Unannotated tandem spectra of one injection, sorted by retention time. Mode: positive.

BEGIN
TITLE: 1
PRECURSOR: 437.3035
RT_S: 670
mass	Abund
437.301	16
435.292	6
434.283	4
416.782	3
392.736	3
325.311	5
268.270	4
267.260	3
249.265	6
245.047	3
217.140	6
184.076	4
174.098	3
170.030	8
169.026	100
113.002	36
111.116	8
83.087	10
END

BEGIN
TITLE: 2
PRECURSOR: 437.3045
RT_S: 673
mass	Abund
437.299	19
435.274	3
435.194	2
409.750	2
327.282	2
325.313	5
282.298	2
267.273	2
249.258	6
171.028	2
170.026	2
169.027	100
168.964	2
113.002	18
109.101	3
95.085	4
85.102	2
83.084	3
END

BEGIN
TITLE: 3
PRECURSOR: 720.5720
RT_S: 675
mass	Abund
718.547	6
717.538	4
685.433	3
607.390	1
577.513	3
576.503	9
575.506	2
340.295	1
282.275	1
265.267	1
186.077	2
185.080	4
184.074	100
124.999	3
86.097	1
END

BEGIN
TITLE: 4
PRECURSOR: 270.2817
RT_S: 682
mass	Abund
270.278	100
266.245	5
230.240	6
228.226	4
214.158	6
207.123	8
195.135	4
172.116	7
137.052	5
127.974	6
84.083	12
END

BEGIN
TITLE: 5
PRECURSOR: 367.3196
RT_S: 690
mass	Abund
367.320	100
365.306	10
365.191	3
365.137	3
355.067	2
340.286	2
330.184	2
257.024	2
184.086	3
170.152	2
159.079	2
149.132	1
135.119	2
123.080	2
109.024	2
99.121	2
95.089	1
94.077	2
END

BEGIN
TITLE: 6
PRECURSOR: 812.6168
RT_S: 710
mass	Abund
812.614	9
810.599	16
809.588	14
808.582	16
752.526	1
751.528	2
750.512	3
749.510	3
627.528	2
626.514	3
625.518	3
603.531	2
186.079	3
185.079	7
184.074	100
146.982	9
125.002	4
86.095	2
END

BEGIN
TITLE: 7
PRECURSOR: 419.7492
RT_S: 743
mass	Abund
390.213	25
363.156	32
362.172	23
361.159	27
338.172	21
229.052	21
213.020	20
203.023	21
189.010	21
184.076	55
167.040	37
166.999	20
150.030	29
149.024	100
148.992	21
140.986	31
127.152	27
85.102	27
END

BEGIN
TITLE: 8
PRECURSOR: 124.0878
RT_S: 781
mass	Abund
124.087	100
115.963	2
END

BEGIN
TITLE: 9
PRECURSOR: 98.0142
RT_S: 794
mass	Abund
95.512	85
88.005	68
86.651	29
86.516	100
END

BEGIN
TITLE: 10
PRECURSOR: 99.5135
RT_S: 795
mass	Abund
98.009	18
97.011	100
89.956	5
89.004	3
88.005	48
74.940	3
END

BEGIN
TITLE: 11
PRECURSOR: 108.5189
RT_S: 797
mass	Abund
106.016	20
98.015	100
97.013	82
89.010	25
88.094	13
88.005	55
79.003	28
END

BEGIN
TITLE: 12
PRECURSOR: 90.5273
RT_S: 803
mass	Abund
88.025	52
88.007	12
87.994	15
87.006	100
82.999	8
79.019	26
END

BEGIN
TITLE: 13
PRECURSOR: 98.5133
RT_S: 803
mass	Abund
97.011	39
96.010	100
95.015	6
90.949	16
90.075	3
90.018	12
88.954	4
88.005	8
87.006	76
END

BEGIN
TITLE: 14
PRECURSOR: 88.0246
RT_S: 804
mass	Abund
86.009	98
78.000	100
END

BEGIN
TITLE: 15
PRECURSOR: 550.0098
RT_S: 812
mass	Abund
539.506	7
538.994	4
538.500	9
537.468	3
528.987	5
527.996	11
527.502	30
526.993	100
526.501	6
519.028	4
509.995	3
478.336	4
247.933	6
245.938	5
151.981	5
134.980	3
133.972	12
115.962	13
END

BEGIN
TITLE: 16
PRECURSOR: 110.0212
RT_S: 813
mass	Abund
110.020	4
108.020	7
106.019	3
105.016	5
105.002	2
100.034	2
99.015	28
98.014	14
97.010	5
96.011	62
95.013	9
90.947	3
90.013	2
89.010	3
88.006	8
87.006	100
86.007	8
78.000	12
END

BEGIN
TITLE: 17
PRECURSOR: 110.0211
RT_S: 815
mass	Abund
110.020	8
108.018	4
107.020	3
106.014	5
105.016	10
99.949	3
99.015	41
98.015	16
97.029	3
97.011	4
96.010	92
95.014	4
88.005	3
87.005	100
86.963	2
86.008	8
83.000	3
78.000	14
END

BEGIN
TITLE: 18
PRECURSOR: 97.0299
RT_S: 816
mass	Abund
90.949	12
87.005	100
86.004	22
END

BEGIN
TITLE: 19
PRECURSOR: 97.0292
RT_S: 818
mass	Abund
87.006	100
END

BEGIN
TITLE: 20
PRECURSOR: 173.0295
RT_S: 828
mass	Abund
165.959	13
162.975	10
154.128	8
150.973	14
150.015	78
149.946	26
148.977	100
143.998	12
132.962	21
132.009	10
131.930	60
130.962	17
129.961	9
128.972	14
125.987	11
117.945	9
102.970	9
90.906	10
END

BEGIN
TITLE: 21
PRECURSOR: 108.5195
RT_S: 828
mass	Abund
107.012	9
105.018	21
96.065	5
96.011	100
93.020	7
87.033	9
87.005	93
86.898	5
86.005	7
77.998	8
END

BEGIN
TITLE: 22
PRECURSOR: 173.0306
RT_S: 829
mass	Abund
168.030	9
167.953	7
167.935	11
165.011	13
150.971	8
150.016	100
149.969	7
148.977	75
140.950	11
133.923	8
132.968	7
132.003	18
131.929	21
130.968	15
107.953	11
105.931	7
90.953	8
84.961	7
END

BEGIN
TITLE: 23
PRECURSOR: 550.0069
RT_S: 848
mass	Abund
538.497	7
536.995	5
527.991	12
527.497	14
526.995	100
526.503	14
498.362	6
469.340	5
422.907	5
422.869	6
383.817	6
364.218	5
305.243	5
247.937	8
151.981	15
134.951	5
133.971	16
115.961	17
END

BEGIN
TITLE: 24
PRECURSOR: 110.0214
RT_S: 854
mass	Abund
105.016	19
99.012	45
98.013	11
97.012	19
96.012	100
90.949	14
87.005	79
END

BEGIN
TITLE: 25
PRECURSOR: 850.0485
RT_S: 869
mass	Abund
850.052	54
809.995	4
809.003	29
807.998	100
807.793	4
693.987	5
675.985	12
594.991	3
563.974	6
451.879	4
411.933	4
371.943	5
359.947	6
309.105	3
299.938	7
227.003	4
185.951	4
155.007	4
END

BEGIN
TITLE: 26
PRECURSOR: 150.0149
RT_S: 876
mass	Abund
150.014	100
132.010	6
131.993	8
131.001	8
130.967	4
128.017	11
126.976	6
105.963	4
105.037	14
104.009	7
END

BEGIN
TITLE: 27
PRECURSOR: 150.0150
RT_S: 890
mass	Abund
150.016	100
137.107	9
132.001	14
128.019	18
126.988	14
122.021	20
110.009	5
107.905	7
104.010	10
90.905	10
85.102	11
END

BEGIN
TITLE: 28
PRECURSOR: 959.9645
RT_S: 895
mass	Abund
959.966	100
957.978	19
922.007	47
921.931	6
918.519	4
869.178	5
840.527	4
825.256	5
818.830	5
807.988	4
762.102	6
689.912	5
677.985	4
657.972	5
594.890	5
565.962	9
246.900	5
235.944	6
END

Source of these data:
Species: Mus musculus
Acquired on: Bruker impact HD (Q-TOF)
Time: embryonic day 17.5
Material: colon
Title: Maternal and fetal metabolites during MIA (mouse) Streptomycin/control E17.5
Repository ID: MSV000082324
